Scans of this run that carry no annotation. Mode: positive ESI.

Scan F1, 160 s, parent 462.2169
Ion m/z = 221.0805,177.0541,129.1031,110.0704,86.0955,222.0830,186.1246,215.1363,101.0712,363.0736,201.1211,166.0881,226.0831,116.0730,262.1418,185.1607,112.0874,250.1060,126.0559,138.0530,194.0588,173.1313,230.1164,157.1327,187.1504,117.0335,243.1348
Int. = 100,22,16,14,11,9,9,7,7,7,6,6,6,5,5,5,5,5,4,4,4,4,4,4,4,4,4

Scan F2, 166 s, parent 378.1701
Ion m/z = 70.0647,185.0913,86.0965,120.0788,136.0756,110.0702,84.0807,116.0729,167.0784,149.0633,263.1370,178.0860,84.0428,129.1010,139.0863,186.0912,104.0535,190.0586,224.0512,244.1642,71.0673,213.0765,82.0626,208.1108,166.0894,331.1448,142.0797,227.0916,113.0706,122.0698,159.0915,177.0200,95.0468,154.9310,195.0741,140.1006
Int. = 100,28,22,21,18,13,12,12,10,9,9,7,7,7,7,6,6,6,6,6,5,5,5,5,5,5,5,5,5,5,5,5,4,4,4,4

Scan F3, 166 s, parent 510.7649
Ion m/z = 230.1131,482.1986,231.1159,213.0867,239.1150,215.1394,229.1525,455.2111,70.0646,316.1370,454.2117,133.0602,338.1206,86.0927,317.1414,477.2659,338.1788,436.1953,290.1237,218.1485,483.2049,331.1381,464.1850,484.1980,211.0306,136.0758,211.1132,110.0699,212.1250,111.0737,329.1778,417.1270,493.2026,130.0513,458.1945,130.0841
Int. = 100,31,17,13,13,10,9,9,8,8,8,7,7,7,7,6,6,6,6,6,6,5,5,5,5,5,5,5,5,5,5,5,5,5,5,4

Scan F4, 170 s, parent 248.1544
Ion m/z = 225.0899,155.1164,112.1110,119.0494,226.0930,129.1407,84.0801,243.0878,182.0702,101.0692,240.1364,107.0452,210.0654,172.0406,179.0772,79.0525,114.0673,181.0659,153.1004,167.0850,120.0543,86.0866,207.1404,162.0584,218.1203
Int. = 100,33,20,19,19,12,12,9,8,8,8,8,6,6,6,6,6,5,5,5,5,5,4,4,4

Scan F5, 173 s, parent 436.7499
Ion m/z = 86.0959,229.1539,387.1980,385.2569,231.0973,258.1432,143.1136,269.1247,343.1812,212.1027,435.2188,117.0643,120.0797,156.0702,145.0596,428.2441,215.1373,388.2047,87.0994,371.1820,299.1788,159.0772,278.1426,434.1982,187.1412,286.1509,359.2040,174.1353,327.1304,295.1079,297.1716,110.0706,129.0997,189.1239,203.1021,166.0847
Int. = 100,40,27,26,26,25,21,15,14,13,13,12,11,11,11,11,11,10,10,9,9,9,9,9,9,9,9,8,8,8,8,8,8,8,8,8

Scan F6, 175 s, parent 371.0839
Ion m/z = 223.0278,205.0176,241.0378,187.0056,224.0320,206.0194,86.0960,253.0905,188.0768,259.0485,129.0669,110.0720
Int. = 100,88,46,43,12,9,9,6,6,5,5,4

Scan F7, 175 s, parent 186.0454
Ion m/z = 121.0648,107.0488,103.0525,91.0536,132.9937,77.0380,105.0442,93.0689,177.0195,56.9635,108.0516,156.9926,151.0037,84.9574,122.0669
Int. = 100,61,35,29,17,11,10,10,9,8,8,6,6,6,5

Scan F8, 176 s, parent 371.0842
Ion m/z = 223.0274,205.0167,241.0386,187.0067,224.0312,110.0712,259.0463,253.0920,188.0098,254.0920
Int. = 100,71,53,46,12,10,9,5,5,4

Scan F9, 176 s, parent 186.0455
Ion m/z = 121.0638,107.0488,77.0387,91.0542,84.9603,103.0522,159.0126,147.9814,149.0568,175.0110,92.0579,154.9988
Int. = 100,83,31,27,23,21,13,12,9,8,7,7

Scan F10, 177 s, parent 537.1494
Ion m/z = 241.0365,223.0271,205.0165,371.0795,372.0858,389.0895,259.0503,224.0293,390.0917,206.0207,110.0693,242.0428,70.0625,351.1305,116.0707,129.1004,429.1530,240.1378,521.2722,166.0883,158.0910,391.1866,84.0439,173.0908,153.0999,245.1169,246.0455,303.0621,183.1150,339.1104,169.0599,136.0774,300.0579,386.2079,101.0718,187.1077
Int. = 100,92,68,30,21,16,14,12,11,10,8,8,7,7,6,6,6,6,6,6,5,5,5,5,5,5,5,5,5,5,5,5,5,5,4,4

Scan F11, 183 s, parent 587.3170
Ion m/z = 457.2337,457.7343,458.2362,233.1594,408.7087,215.1382,585.3348,231.0932,86.0958,234.1678,147.1102,261.1528,410.9788,344.1305,585.2595,101.0686,229.1553,229.1313,213.1180,372.1678,120.0776,461.0743,394.1179,585.2017,379.1681,173.0901,339.0962
Int. = 100,35,26,25,17,13,10,10,10,8,7,7,7,7,7,6,6,6,6,6,5,5,5,5,5,4,4

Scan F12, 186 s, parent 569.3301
Ion m/z = 229.0926,328.1615,311.1343,184.0698,272.1677,212.0667,329.1666,486.2955,567.2545,230.0914,87.0538,442.2401,245.1184,255.1473,281.0950,412.1292,133.0608,86.0970,265.1246,567.1712,228.1300,457.1947,472.1906,560.7186,146.0934,385.1408,201.0894,159.1142,307.0494,401.7411,283.0868,379.1307,566.2499
Int. = 100,54,25,16,11,10,10,10,10,8,7,7,7,7,7,7,7,7,6,6,6,6,6,6,6,5,5,5,5,5,5,5,5

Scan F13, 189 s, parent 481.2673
Ion m/z = 479.2589,110.0718,187.1120,269.1589,120.0782,222.0898,348.1632,215.1410,478.1910,159.0933,150.0634,134.0984,129.1036,479.2050,187.1464,472.2860,199.1782,249.1669,219.1480,387.1831,188.1107,202.1336,140.0721,308.0842,295.1725,320.1653,348.1258
Int. = 100,85,57,34,33,26,23,22,22,19,18,18,18,16,15,15,14,14,14,14,13,13,13,13,12,12,12

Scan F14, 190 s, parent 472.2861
Ion m/z = 206.1173,236.1284,472.2809,207.1188,72.0801,86.0958,235.1430,137.0584,455.2529,276.2065,205.1322,277.1905,250.1437,107.0485,201.1226,237.1262,187.1415,229.1157,110.0721,294.2203,214.1055,213.0902,220.1354,87.0987,215.1388,188.0675
Int. = 100,41,26,17,16,16,15,14,13,12,11,11,11,10,8,6,6,6,6,5,5,5,5,4,4,4

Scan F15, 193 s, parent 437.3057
Ion m/z = 206.1165,147.0428,419.2890,120.0803,223.1452,207.1200,277.1878,294.2155,292.2012,72.0805,148.0452,420.2968,107.0455,119.0503,84.0800,204.1034,257.1889,350.2434,401.2809,91.0526,149.0596,225.0562,159.0889,84.0438,402.2607,86.0951,413.0270,275.1985,400.1681,218.1180,262.0872,137.0994,136.0768,138.0984,239.1772,198.0826
Int. = 100,77,21,18,14,14,13,13,12,12,11,10,10,8,8,7,7,7,6,6,6,6,6,6,6,6,6,5,5,5,5,5,5,5,4,4

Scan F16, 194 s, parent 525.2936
Ion m/z = 525.2868,86.0953,84.0810,183.1106,215.1386,465.2020,169.1345,508.2300,165.0534,185.0914,388.2128,84.0428,181.0254,200.1371,70.0633,300.0857,233.1295,303.0811,298.0940,299.1307,522.2375,314.1118,325.0726,120.0808,279.1317,395.1301,203.0344,229.1535,281.1596,434.2191
Int. = 100,14,6,6,5,5,5,5,4,4,4,4,4,4,4,4,4,4,4,3,3,3,3,3,3,3,3,3,3,3

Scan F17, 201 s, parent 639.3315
Ion m/z = 263.1386,323.1598,295.1650,313.1745,251.1387,116.0710,265.1556,440.2198,470.2253,293.1479,279.1390,331.1849,359.1830,264.1417,218.1053,314.1779,332.1910,343.2019,297.1453,341.1716,187.1090,296.1708,438.2708,325.1869,488.2383,249.1241,236.1106,215.1346,444.2129,261.1218,426.2005,253.1526,120.0816,266.1576,269.1449,585.2936
Int. = 100,63,61,56,42,37,32,30,28,27,27,27,22,22,17,17,16,16,15,14,14,13,13,13,13,12,11,11,11,10,10,10,10,10,10,10

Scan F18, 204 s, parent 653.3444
Ion m/z = 653.3361,70.0646,86.0961,120.0841,235.1217,187.1495,327.1362,201.1240,240.1344,351.2159,296.0865,220.0899,536.8161,541.1749
Int. = 100,6,6,6,6,6,5,5,5,5,4,4,4,4

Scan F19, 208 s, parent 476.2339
Ion m/z = 251.0910,187.1459,120.0808,116.0698,252.0945,215.1392,70.0650,86.0957,229.1525,169.1345,263.1395,159.0899,197.1293,163.0785,207.0634,185.1640,205.1010,473.2661,72.0796,214.9195,175.0860,252.1290,188.1474,199.1077,299.1428,157.0966,264.0220,312.1107
Int. = 100,50,47,30,23,16,14,13,13,11,10,10,9,9,8,8,7,7,7,7,6,6,6,6,5,5,5,5

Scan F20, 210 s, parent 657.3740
Ion m/z = 657.3688,215.1367,229.1192,187.1044,516.1489,564.2458,522.2073,147.1122,244.1234,655.1918,622.0283,242.1507,569.1774,124.0773,120.0816,312.1587,501.3005,607.1695,331.1257,383.2609,416.1128
Int. = 100,5,5,5,4,4,4,4,4,4,4,4,4,4,3,3,3,3,3,3,3

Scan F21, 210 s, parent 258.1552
Ion m/z = 164.0942,134.0835,141.0902,126.0900,86.0968,149.0980,180.0996,120.0722,122.0612,155.0873,189.0513,256.1021,186.9224
Int. = 100,37,22,11,10,8,6,6,6,5,5,5,5

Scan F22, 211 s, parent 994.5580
Ion m/z = 768.3828,994.5491,769.3847,770.3764,644.0059,991.5374,671.3269,991.3766
Int. = 100,67,51,19,6,5,4,4

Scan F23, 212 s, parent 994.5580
Ion m/z = 768.3773,994.5432,769.3805,770.3827,644.0135,671.3196
Int. = 100,45,29,11,8,6

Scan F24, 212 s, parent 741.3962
Ion m/z = 741.3873,644.0331,187.1066,528.2642,619.1564,645.0140,217.0576,89.0578,571.6588,272.1253,181.0724
Int. = 100,5,4,4,4,4,4,4,4,4,3

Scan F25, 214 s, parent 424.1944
Ion m/z = 180.1011,124.0745,181.1033,303.1725,86.0963,120.0786
Int. = 100,23,13,9,4,4

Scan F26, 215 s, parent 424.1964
Ion m/z = 180.1015,124.0745,303.1673,267.0757,121.0819,188.0708,179.0924,181.1053,166.0883
Int. = 100,25,13,6,5,5,5,4,4

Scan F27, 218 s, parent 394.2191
Ion m/z = 180.1020,120.0799,124.0727,86.0950,303.1700,138.0908,117.0681,197.0845,170.0594,205.0927,305.0563
Int. = 100,20,16,10,8,6,5,5,5,5,4

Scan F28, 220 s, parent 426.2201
Ion m/z = 180.1023,424.2533,86.0964,136.0755,309.1529,230.1307,423.2147,303.1438,188.0948,217.1016,353.1313,177.0535,99.0520,126.0899,147.0470,208.1263,385.0976,424.1988,281.1589,134.0882,405.1253,299.1144
Int. = 100,98,93,71,54,49,46,45,44,44,41,40,40,39,39,39,38,38,36,35,35,35

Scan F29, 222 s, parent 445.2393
Ion m/z = 250.1428,137.0586,267.1695,359.1497,268.1727,323.1299,179.0701,377.1605,251.1448,341.1395,360.1572,173.1301,120.0810,343.1592,424.2089,269.1713,72.0812,341.1003,441.1772,223.0688,91.0524,161.0923,273.1243,86.0958,268.1009,138.0645,157.0977,197.1269,445.2371,221.0177,423.1697,84.9608,125.0824,124.0738,146.1158,426.1850
Int. = 100,62,54,32,19,18,17,17,16,14,10,10,9,9,8,7,7,7,6,5,5,5,5,5,5,5,5,5,5,5,5,4,4,4,4,4

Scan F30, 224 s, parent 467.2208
Ion m/z = 120.0821,110.0711,95.0493,156.0747,253.0880,84.0808,231.0853,239.1749,86.0971,275.1351,287.1072,107.0527,180.1018,455.2072,244.0910,346.1576,129.1010,344.1800,213.1693
Int. = 100,94,61,54,54,47,46,44,44,43,43,42,42,40,39,38,37,36,34

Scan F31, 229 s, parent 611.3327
Ion m/z = 611.3264,608.8124,608.3146,609.3165,270.1845,157.1358,133.0844,454.3044,229.1514,242.1504,355.2371,144.0781,86.0976,345.1611,431.2663,595.7563,186.1010,249.1267,466.2316,490.1902,522.7028
Int. = 100,19,16,15,12,11,10,7,7,7,7,6,5,5,5,5,4,4,4,4,4

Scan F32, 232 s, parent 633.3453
Ion m/z = 630.3299,133.0844,630.8314,631.3329,631.8398,317.1851,622.3469,243.1330,175.1070,529.2399,270.1452,436.2232,143.1160,272.1660,305.1611,245.1168,287.1472,334.1223,493.8211,631.1724,502.1065,525.2800,377.1693
Int. = 100,47,33,19,19,18,16,16,16,15,15,15,15,15,14,14,14,14,13,13,13,13,12

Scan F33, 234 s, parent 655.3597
Ion m/z = 655.3512,652.3540,652.8492,133.0869,305.1546,355.0422,129.1022,653.3463,233.1274,562.9728,313.1892,333.0655,349.1807,562.6336,652.2708,437.2332,301.1194,183.1502,393.2081,640.2620,412.3226,311.0809,198.0764,637.2479,325.1461,426.2745,530.6677,622.0117,291.1693
Int. = 100,13,7,6,6,6,5,5,5,5,4,4,4,4,4,4,4,4,4,4,3,3,3,3,3,3,3,3,3

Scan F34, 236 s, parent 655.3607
Ion m/z = 655.3526,133.0850,229.1543,652.8468,652.4066,89.0582,214.1210,375.1940,637.2903,652.3394,439.2926,199.0972,99.0444,341.1472,653.3466,239.1193,183.1476,230.1561,440.3064,619.7209,344.1267,603.3668,653.3202,592.2761,611.1802,564.6927,653.8587
Int. = 100,21,20,14,13,12,10,9,8,8,8,8,6,6,6,6,6,6,6,5,5,5,5,5,5,5,5

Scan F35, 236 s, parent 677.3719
Ion m/z = 677.3655,674.3551,674.8604,675.3519,263.1385,674.2698,525.2977,666.3532,229.1532,437.2276,631.3438,133.0863,521.1451,247.0784,419.2304,675.7115,180.1014,303.1316,331.1695,538.6742
Int. = 100,12,8,6,5,4,4,3,3,3,3,3,3,3,3,3,3,3,3,3

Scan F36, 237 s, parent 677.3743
Ion m/z = 677.3646,674.3530,133.0868,674.8522,675.3630,305.1567,349.1776,481.2642,666.8658,257.1383,550.2265,619.6230,554.2050,120.0792,240.1416,622.0207,666.3611,177.1054,162.0908,199.0949,365.2091,657.3447,618.7413,73.0628,187.0722,261.1323,634.3500,148.0665,359.1291,380.1083,451.4276,467.1455
Int. = 100,13,12,9,7,6,4,4,4,3,3,3,3,2,2,2,2,2,2,2,2,2,2,2,2,2,2,2,2,2,2,2

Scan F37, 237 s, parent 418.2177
Ion m/z = 294.1341,295.1406,249.1373,261.0962,120.0800,236.1253,250.1181,259.0807
Int. = 100,34,11,5,5,5,5,4

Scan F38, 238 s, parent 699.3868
Ion m/z = 699.3788,696.3659,696.8702,177.1120,644.0115,89.0589,696.3159,133.0866,261.1316,245.1294,697.3292,111.0437,303.1752,87.0420,578.2405,349.1883,375.1966,418.1879,227.1064
Int. = 100,17,15,8,8,6,6,6,5,4,3,3,3,3,3,3,3,3,2

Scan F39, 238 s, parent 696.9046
Ion m/z = 305.1503,688.3788,133.0870,89.0581,243.1222,177.1212,213.1274,179.1154,560.2009,694.2781,263.1435,331.1761,584.2114
Int. = 100,91,74,61,51,40,40,38,38,38,37,36,36

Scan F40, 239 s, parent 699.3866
Ion m/z = 699.3763,696.3725,133.0841,644.0149,89.0593,696.8707,177.1111,327.2027,305.1543,696.2983,221.1337,409.0819,437.2424,697.1661,697.8788,61.9848,420.2298,688.8971,697.3846,375.1979,487.2578,549.1118,665.3162,616.2314,357.1672,175.0930,676.2486
Int. = 100,19,18,17,13,11,10,7,6,5,5,5,5,5,5,4,4,4,4,4,4,4,4,4,4,4,4

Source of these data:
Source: Homo sapiens
Mass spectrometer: maXis
Preparation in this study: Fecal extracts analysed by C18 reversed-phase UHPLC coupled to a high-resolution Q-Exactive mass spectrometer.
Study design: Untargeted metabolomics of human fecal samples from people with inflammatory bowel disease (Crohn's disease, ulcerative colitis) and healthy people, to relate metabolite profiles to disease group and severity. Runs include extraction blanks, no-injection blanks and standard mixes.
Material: feces
Title: IBD Severity Part 2 Human Samples
Keywords: Human, IBD, Fecal, Serum
MassIVE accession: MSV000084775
